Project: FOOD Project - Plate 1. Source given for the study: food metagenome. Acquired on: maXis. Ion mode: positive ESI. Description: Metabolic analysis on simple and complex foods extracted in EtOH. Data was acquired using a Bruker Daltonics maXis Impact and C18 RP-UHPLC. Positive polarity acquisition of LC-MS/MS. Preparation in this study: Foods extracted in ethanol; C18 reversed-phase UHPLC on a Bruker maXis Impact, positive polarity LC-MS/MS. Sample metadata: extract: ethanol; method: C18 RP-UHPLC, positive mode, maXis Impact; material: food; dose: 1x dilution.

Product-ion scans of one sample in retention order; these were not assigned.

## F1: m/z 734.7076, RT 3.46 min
[70.0663, 13] | [129.1011, 12] | [158.0986, 10] | [166.0849, 11] | [169.1321, 9] | [197.1260, 8] | [203.1189, 41] | [226.1526, 27] | [231.1149, 11] | [263.1360, 100] | [264.1399, 16] | [266.1581, 6] | [326.1679, 9] | [734.7054, 9].

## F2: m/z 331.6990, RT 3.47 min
[86.0968, 89] | [110.0231, 32] | [112.0861, 36] | [113.1068, 41] | [120.0801, 52] | [141.1012, 79] | [155.1167, 40] | [166.0849, 38] | [175.1173, 70] | [200.1374, 26] | [253.1628, 60] | [288.1995, 100] | [305.1570, 68] | [322.1835, 87].

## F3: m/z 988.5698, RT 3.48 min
[244.1263, 11] | [436.2495, 6] | [440.2447, 8] | [441.2480, 2] | [521.3379, 3] | [533.3017, 2] | [549.3327, 15] | [550.3359, 5] | [553.3275, 2] | [717.4568, 3] | [745.4510, 18] | [746.4545, 8] | [747.4566, 2] | [988.5705, 100].

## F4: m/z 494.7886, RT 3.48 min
[70.0663, 20] | [129.1014, 31] | [130.0489, 15] | [147.0753, 48] | [181.0950, 13] | [209.0896, 11] | [227.1007, 13] | [244.1264, 100] | [245.1293, 14] | [337.1829, 12] | [408.2557, 22] | [418.2393, 9] | [436.2502, 35] | [437.2529, 10].

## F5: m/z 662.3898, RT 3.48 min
[141.1010, 7] | [169.0957, 11] | [199.1056, 4] | [200.1372, 15] | [227.1001, 10] | [228.1316, 13] | [305.1566, 5] | [344.1776, 29] | [345.1803, 7] | [515.3230, 19] | [516.3268, 5] | [659.3312, 11] | [660.3351, 6] | [662.3903, 100].

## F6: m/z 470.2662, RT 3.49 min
[70.0664, 59] | [86.0966, 79] | [110.0702, 23] | [116.0703, 100] | [127.0862, 50] | [129.1015, 34] | [136.0750, 32] | [155.0800, 68] | [169.1313, 37] | [185.1631, 24] | [240.1554, 30] | [263.1362, 43] | [313.6891, 36] | [410.2471, 35].

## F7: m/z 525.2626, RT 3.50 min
[70.0662, 12] | [136.0742, 37] | [235.1409, 14] | [263.1354, 100] | [264.1387, 18].

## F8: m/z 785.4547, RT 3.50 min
[155.0795, 1] | [229.1515, 5] | [239.1469, 3] | [256.1731, 2] | [296.1678, 1] | [302.1459, 1] | [313.1934, 1] | [512.2905, 2] | [530.2903, 1] | [540.2853, 2] | [672.3731, 4] | [673.3753, 1] | [768.4290, 1] | [785.4556, 100].

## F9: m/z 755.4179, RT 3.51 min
[198.1210, 10] | [226.1157, 57] | [355.1562, 73] | [356.1587, 13] | [426.2281, 10] | [454.2229, 47] | [455.2255, 11] | [525.2591, 23] | [568.2906, 9] | [585.3157, 100] | [586.3183, 32] | [624.3259, 29] | [625.3291, 10] | [755.4186, 18].

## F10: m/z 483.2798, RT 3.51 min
[70.0663, 24] | [86.0965, 11] | [126.0540, 8] | [183.1468, 29] | [195.1095, 8] | [211.1411, 27] | [215.1362, 100] | [216.1391, 12] | [294.1782, 8] | [308.1925, 16] | [312.1872, 7] | [391.2283, 9] | [409.2382, 11] | [426.2644, 6].

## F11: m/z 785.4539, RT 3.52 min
[155.0794, 1] | [229.1512, 5] | [239.1465, 3] | [256.1728, 2] | [296.1673, 1] | [302.1452, 1] | [313.1933, 1] | [512.2890, 2] | [530.2910, 1] | [540.2834, 2] | [672.3721, 4] | [673.3736, 2] | [768.4277, 1] | [785.4542, 100].

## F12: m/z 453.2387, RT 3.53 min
[86.0965, 67] | [87.0554, 38] | [102.0542, 59] | [157.0591, 56] | [175.1166, 43] | [199.0686, 50] | [200.1369, 64] | [216.0947, 77] | [244.0891, 51] | [253.1622, 51] | [288.1986, 53] | [305.1561, 65] | [322.1826, 100] | [435.2643, 92].

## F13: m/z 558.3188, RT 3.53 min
[70.0664, 6] | [126.0537, 4] | [171.1471, 7] | [195.1100, 5] | [199.1412, 5] | [263.1350, 82] | [264.1381, 14] | [360.1860, 100] | [361.1891, 23].

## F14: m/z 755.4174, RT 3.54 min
[198.1204, 11] | [226.1150, 64] | [355.1554, 83] | [356.1582, 15] | [426.2286, 10] | [454.2226, 50] | [455.2246, 13] | [525.2586, 21] | [568.2896, 9] | [585.3146, 100] | [586.3177, 31] | [624.3251, 29] | [625.3283, 10] | [755.4163, 17].

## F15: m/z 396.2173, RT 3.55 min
[70.0661, 65] | [84.0444, 84] | [86.0964, 74] | [102.0541, 42] | [120.0794, 42] | [175.1165, 58] | [181.0578, 52] | [183.1100, 49] | [239.1463, 60] | [253.1617, 51] | [288.1981, 69] | [294.1398, 56] | [305.1557, 72] | [322.1818, 100].

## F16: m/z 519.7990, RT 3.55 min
[70.0658, 14] | [72.0815, 19] | [86.0963, 40] | [116.0692, 47] | [127.0849, 18] | [155.0793, 40] | [159.1109, 17] | [185.1620, 100] | [186.1650, 12] | [187.1050, 11] | [213.1564, 26] | [263.1344, 15] | [342.1971, 10] | [410.2435, 20].

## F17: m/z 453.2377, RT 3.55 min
[86.0962, 71] | [87.0554, 46] | [102.0541, 56] | [157.0584, 59] | [181.0581, 46] | [199.0676, 52] | [200.1358, 64] | [216.0943, 67] | [244.0885, 54] | [253.1616, 50] | [288.1982, 56] | [305.1556, 62] | [322.1821, 100] | [435.2635, 92].

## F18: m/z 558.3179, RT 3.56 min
[70.0660, 7] | [126.0533, 5] | [171.1467, 7] | [195.1098, 5] | [199.1410, 5] | [263.1345, 85] | [264.1376, 14] | [360.1852, 100] | [361.1885, 23].

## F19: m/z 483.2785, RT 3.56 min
[70.0659, 59] | [120.0793, 64] | [141.1000, 70] | [169.0945, 56] | [175.1160, 37] | [183.1463, 29] | [199.1044, 38] | [211.1405, 27] | [215.1356, 100] | [217.1300, 58] | [227.0988, 68] | [305.1549, 26] | [324.1747, 23] | [326.1656, 25].

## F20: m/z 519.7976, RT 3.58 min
[70.0658, 16] | [72.0812, 24] | [86.0959, 41] | [116.0689, 52] | [127.0842, 20] | [155.0789, 45] | [169.1306, 14] | [185.1614, 100] | [186.1649, 13] | [213.1560, 28] | [263.1333, 14] | [342.1959, 13] | [410.2429, 21] | [477.7147, 15].

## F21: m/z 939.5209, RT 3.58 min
[229.1497, 1] | [410.2419, 2] | [826.4389, 1] | [827.4438, 1] | [922.4976, 1] | [939.5215, 100].

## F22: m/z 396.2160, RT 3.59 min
[70.0663, 56] | [84.0442, 68] | [86.0959, 55] | [112.0850, 41] | [120.0783, 40] | [175.1158, 64] | [181.0570, 47] | [183.1095, 53] | [239.1449, 48] | [253.1606, 43] | [288.1973, 72] | [294.1396, 41] | [305.1545, 62] | [322.1813, 100].

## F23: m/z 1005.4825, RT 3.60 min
[230.1091, 22] | [497.2611, 5] | [509.2287, 4] | [566.2493, 3] | [598.3062, 5] | [613.3212, 3] | [680.3831, 4] | [748.3872, 8] | [749.3900, 4] | [776.3815, 21] | [777.3847, 10] | [779.4492, 6] | [988.4588, 3] | [1005.4825, 100].

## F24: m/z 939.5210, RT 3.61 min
[229.1511, 1] | [410.2421, 2] | [467.2643, 1] | [826.4396, 1] | [922.4998, 1] | [939.5219, 100].

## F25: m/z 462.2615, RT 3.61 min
[70.0656, 48] | [86.0956, 48] | [136.0735, 100] | [233.1242, 80] | [235.1390, 46] | [239.1445, 42] | [261.1185, 44] | [263.1344, 19] | [402.2056, 20] | [405.7210, 49] | [406.2227, 22] | [419.2324, 18] | [434.2299, 28] | [451.2569, 17].

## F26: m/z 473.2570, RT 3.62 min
[70.0659, 48] | [112.0856, 9] | [127.0848, 32] | [155.0791, 52] | [217.1294, 9] | [229.1502, 100] | [230.1534, 17] | [254.1465, 9] | [342.1968, 16] | [342.6985, 9] | [382.2486, 12] | [410.2432, 26] | [439.2689, 13] | [467.2631, 17].

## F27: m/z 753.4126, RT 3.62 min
[86.0960, 28] | [116.0690, 10] | [226.0779, 6] | [229.1504, 27] | [294.1393, 6] | [311.1654, 58] | [312.1682, 10] | [339.1596, 100] | [340.1631, 19] | [410.2426, 7] | [424.2476, 24] | [452.2416, 56] | [453.2440, 15] | [567.3032, 10].

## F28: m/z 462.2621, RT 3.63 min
[70.0659, 40] | [86.0960, 16] | [120.0792, 25] | [136.0733, 18] | [169.1308, 23] | [197.1249, 24] | [217.1297, 37] | [233.1239, 13] | [245.1106, 100] | [342.1742, 32] | [358.2045, 14] | [427.2607, 16] | [441.2397, 13] | [455.2564, 27].

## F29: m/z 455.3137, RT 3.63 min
[70.0658, 10] | [86.0962, 14] | [199.1770, 12] | [229.1505, 100] | [230.1534, 13].

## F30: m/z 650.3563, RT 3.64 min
[129.1001, 17] | [136.0737, 52] | [213.0825, 15] | [226.1143, 37] | [230.1087, 100] | [231.1108, 15] | [233.0874, 16] | [244.1603, 26] | [250.1132, 18] | [278.1081, 84] | [279.1107, 15] | [339.1951, 24] | [468.2362, 35] | [581.3167, 21].

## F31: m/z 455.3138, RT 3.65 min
[70.0658, 15] | [86.0962, 18] | [199.1770, 12] | [229.1506, 100] | [230.1536, 13].

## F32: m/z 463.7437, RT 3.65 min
[70.0658, 27] | [84.0444, 9] | [120.0792, 23] | [169.1308, 20] | [195.1094, 14] | [197.1250, 22] | [217.1296, 36] | [245.1105, 100] | [246.1148, 12] | [342.1749, 31] | [358.2060, 13] | [427.2617, 14] | [441.2421, 12] | [455.2568, 29].

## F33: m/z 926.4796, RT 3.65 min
[169.1307, 7] | [197.1247, 11] | [245.1109, 6] | [441.2406, 6] | [455.2558, 8] | [486.2605, 7] | [554.3226, 15] | [555.3240, 6] | [583.3126, 17] | [682.3788, 60] | [683.3816, 25] | [827.4132, 16] | [828.4160, 7] | [926.4800, 100].

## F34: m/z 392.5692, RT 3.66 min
[84.0439, 8] | [86.0962, 25] | [91.0537, 11] | [102.0535, 7] | [112.0854, 5] | [119.0480, 13] | [129.0647, 10] | [136.0737, 100] | [137.0764, 9] | [197.1252, 6] | [214.1524, 5] | [215.1344, 5] | [239.1458, 5] | [253.1620, 10].

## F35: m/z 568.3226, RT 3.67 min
[70.0658, 16] | [86.0962, 5] | [116.0688, 7] | [127.0845, 5] | [129.1001, 7] | [155.0789, 11] | [169.1304, 100] | [170.1335, 11] | [197.1245, 50] | [198.1274, 6] | [310.2059, 7] | [367.2264, 4] | [393.2161, 5] | [568.3225, 11].

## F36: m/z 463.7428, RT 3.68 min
[70.0656, 33] | [120.0789, 27] | [169.1301, 25] | [195.1088, 18] | [197.1242, 25] | [217.1292, 42] | [245.1108, 100] | [246.1155, 14] | [294.1751, 11] | [342.1740, 35] | [358.2048, 13] | [427.2608, 16] | [441.2394, 12] | [455.2548, 30].

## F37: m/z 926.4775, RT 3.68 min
[169.1302, 8] | [197.1245, 13] | [245.1100, 8] | [441.2393, 7] | [455.2555, 9] | [486.2597, 7] | [554.3218, 15] | [555.3226, 7] | [583.3109, 18] | [682.3776, 62] | [683.3806, 25] | [827.4118, 17] | [828.4151, 8] | [926.4780, 100].

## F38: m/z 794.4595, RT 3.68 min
[226.1140, 12] | [339.1948, 9] | [340.1539, 23] | [425.2413, 13] | [453.2355, 69] | [454.2373, 16] | [538.3233, 31] | [549.2913, 10] | [566.3174, 75] | [567.3197, 23] | [651.4035, 13] | [679.3989, 60] | [680.4006, 23] | [794.4594, 100].

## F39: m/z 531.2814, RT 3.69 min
[70.0657, 8] | [120.0792, 7] | [127.0844, 23] | [155.0787, 45] | [217.1295, 6] | [229.1501, 100] | [230.1531, 14] | [245.1096, 10] | [284.1335, 6] | [302.1436, 6] | [376.2151, 4].

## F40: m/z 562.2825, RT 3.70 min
[70.0657, 22] | [120.0789, 30] | [129.1001, 13] | [166.0829, 11] | [169.1302, 10] | [197.1244, 8] | [217.1289, 12] | [226.1503, 28] | [263.1333, 100] | [264.1365, 17] | [326.1636, 13] | [373.2152, 14] | [389.2097, 11] | [536.2747, 24].

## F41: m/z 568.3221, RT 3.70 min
[70.0656, 16] | [116.0687, 8] | [155.0786, 11] | [169.1302, 100] | [170.1334, 11] | [197.1245, 48] | [198.1276, 6] | [310.2057, 6] | [336.1952, 4] | [367.2257, 4] | [393.2152, 5] | [568.3219, 10].

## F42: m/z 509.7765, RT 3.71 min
[86.0959, 100] | [141.0997, 17] | [183.1091, 61] | [200.1351, 42] | [211.1033, 28] | [216.0932, 23] | [226.0773, 21] | [228.1298, 47] | [244.0876, 69] | [253.1600, 18] | [305.1542, 30] | [322.1805, 41] | [358.1275, 22] | [435.2618, 43].

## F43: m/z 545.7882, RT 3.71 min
[70.0658, 23] | [120.0787, 27] | [143.1152, 34] | [171.1093, 16] | [199.1035, 23] | [204.1297, 31] | [217.1289, 100] | [218.1320, 14] | [227.0976, 79] | [245.1232, 37] | [326.1637, 47] | [351.1949, 42] | [450.2605, 17] | [460.7380, 21].

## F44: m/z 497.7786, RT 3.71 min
[70.0655, 52] | [86.0960, 36] | [136.0731, 72] | [155.0785, 39] | [157.1307, 55] | [183.1452, 23] | [213.0824, 30] | [217.1287, 16] | [230.1087, 100] | [233.1230, 59] | [239.1451, 16] | [261.1174, 46] | [337.2159, 28] | [405.7210, 21].

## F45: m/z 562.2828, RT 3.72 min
[70.0657, 22] | [120.0791, 31] | [129.1003, 13] | [166.0833, 11] | [169.1304, 10] | [197.1245, 9] | [217.1292, 12] | [226.1506, 29] | [263.1336, 100] | [264.1370, 17] | [326.1644, 13] | [373.2155, 13] | [389.2097, 10] | [536.2751, 23].

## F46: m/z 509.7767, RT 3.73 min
[86.0961, 100] | [183.1093, 57] | [200.1354, 41] | [211.1035, 26] | [216.0935, 24] | [226.0777, 19] | [228.1297, 41] | [244.0878, 60] | [253.1617, 19] | [288.1963, 15] | [305.1546, 27] | [322.1810, 37] | [358.1286, 20] | [435.2621, 36].

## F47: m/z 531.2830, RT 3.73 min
[70.0658, 19] | [120.0789, 18] | [127.0845, 33] | [143.1151, 10] | [155.0788, 53] | [175.1153, 10] | [199.1037, 8] | [217.1291, 44] | [227.0981, 18] | [229.1499, 100] | [230.1532, 13] | [245.1234, 13] | [324.1722, 12] | [326.1648, 8].

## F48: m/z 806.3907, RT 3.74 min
[120.0789, 8] | [217.1291, 14] | [219.1445, 8] | [245.1085, 100] | [246.1122, 12] | [247.1386, 11] | [316.1587, 9] | [318.1742, 9] | [392.1756, 9] | [489.2238, 38] | [490.2267, 11] | [560.2595, 13] | [562.2900, 8] | [806.3907, 15].

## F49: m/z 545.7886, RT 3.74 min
[70.0657, 22] | [120.0791, 31] | [129.0998, 14] | [143.1155, 35] | [171.1092, 15] | [199.1038, 26] | [204.1305, 33] | [217.1291, 100] | [227.0976, 80] | [245.1232, 33] | [326.1641, 44] | [351.1945, 38] | [450.2620, 16] | [460.7372, 17].

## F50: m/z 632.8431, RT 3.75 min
[70.0657, 32] | [72.0815, 31] | [116.0689, 60] | [155.0792, 35] | [169.1304, 65] | [181.0940, 65] | [197.1248, 45] | [199.1041, 79] | [209.0880, 100] | [227.0985, 55] | [280.1601, 78] | [308.1544, 37] | [326.1643, 35] | [393.2407, 42].

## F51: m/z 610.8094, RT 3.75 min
[70.0659, 21] | [120.0792, 12] | [129.1003, 13] | [166.0837, 12] | [169.1307, 9] | [197.1250, 9] | [217.1294, 73] | [218.1326, 11] | [226.1505, 35] | [245.1238, 29] | [263.1341, 100] | [264.1369, 18] | [326.1646, 19] | [389.2104, 18].

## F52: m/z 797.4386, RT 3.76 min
[169.1304, 22] | [197.1248, 31] | [342.1741, 12] | [441.2404, 14] | [455.2554, 22] | [554.3226, 35] | [555.3234, 16] | [583.3117, 32] | [601.3224, 12] | [682.3781, 71] | [683.3817, 31] | [698.3732, 49] | [699.3755, 21] | [797.4391, 100].

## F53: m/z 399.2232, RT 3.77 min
[70.0656, 51] | [84.0439, 29] | [86.0962, 19] | [116.0692, 100] | [120.0789, 75] | [126.0533, 27] | [169.1306, 39] | [195.1092, 36] | [197.1247, 53] | [214.1258, 19] | [217.1289, 71] | [227.0976, 32] | [245.1234, 57] | [342.1746, 57].

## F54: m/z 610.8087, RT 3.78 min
[70.0658, 24] | [120.0792, 12] | [129.1005, 13] | [166.0835, 12] | [169.1308, 10] | [197.1246, 9] | [217.1293, 67] | [218.1324, 11] | [226.1508, 41] | [245.1235, 25] | [263.1340, 100] | [264.1371, 18] | [326.1646, 17] | [389.2104, 20].

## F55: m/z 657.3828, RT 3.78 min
[171.1462, 6] | [199.1404, 13] | [263.1339, 33] | [264.1369, 5] | [360.1847, 100] | [361.1877, 23] | [459.2513, 5].

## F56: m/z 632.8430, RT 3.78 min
[70.0659, 37] | [86.0960, 35] | [116.0690, 56] | [169.1309, 68] | [181.0940, 58] | [197.1249, 40] | [199.1041, 74] | [209.0881, 100] | [217.1300, 39] | [227.0981, 56] | [280.1604, 76] | [308.1540, 35] | [326.1647, 34] | [393.2408, 43].

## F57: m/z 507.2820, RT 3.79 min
[86.0960, 17] | [112.0857, 13] | [115.0854, 11] | [120.0790, 10] | [136.0736, 11] | [158.0909, 9] | [158.1149, 77] | [175.1158, 13] | [186.1096, 19] | [305.1541, 28] | [342.2060, 8] | [360.2168, 85] | [361.2195, 18] | [507.2822, 100].

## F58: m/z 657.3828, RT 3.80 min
[171.1461, 7] | [197.1245, 4] | [199.1401, 15] | [263.1335, 40] | [264.1365, 7] | [360.1841, 100] | [361.1872, 23] | [459.2503, 5].

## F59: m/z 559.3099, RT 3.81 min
[72.0813, 19] | [86.0961, 42] | [185.1615, 100] | [186.1645, 13] | [200.1357, 11] | [213.1554, 33] | [216.0938, 13] | [228.1295, 19] | [244.0878, 37] | [305.1548, 13] | [322.1805, 21] | [358.1281, 21] | [435.2625, 20] | [548.3441, 15].

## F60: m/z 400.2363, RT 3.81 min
[70.0657, 64] | [86.0961, 19] | [112.0854, 24] | [120.0787, 22] | [132.0997, 17] | [142.0956, 30] | [155.0784, 17] | [157.1061, 16] | [169.1054, 36] | [183.1460, 18] | [197.0996, 31] | [214.1257, 100] | [217.1289, 23] | [311.1767, 23].
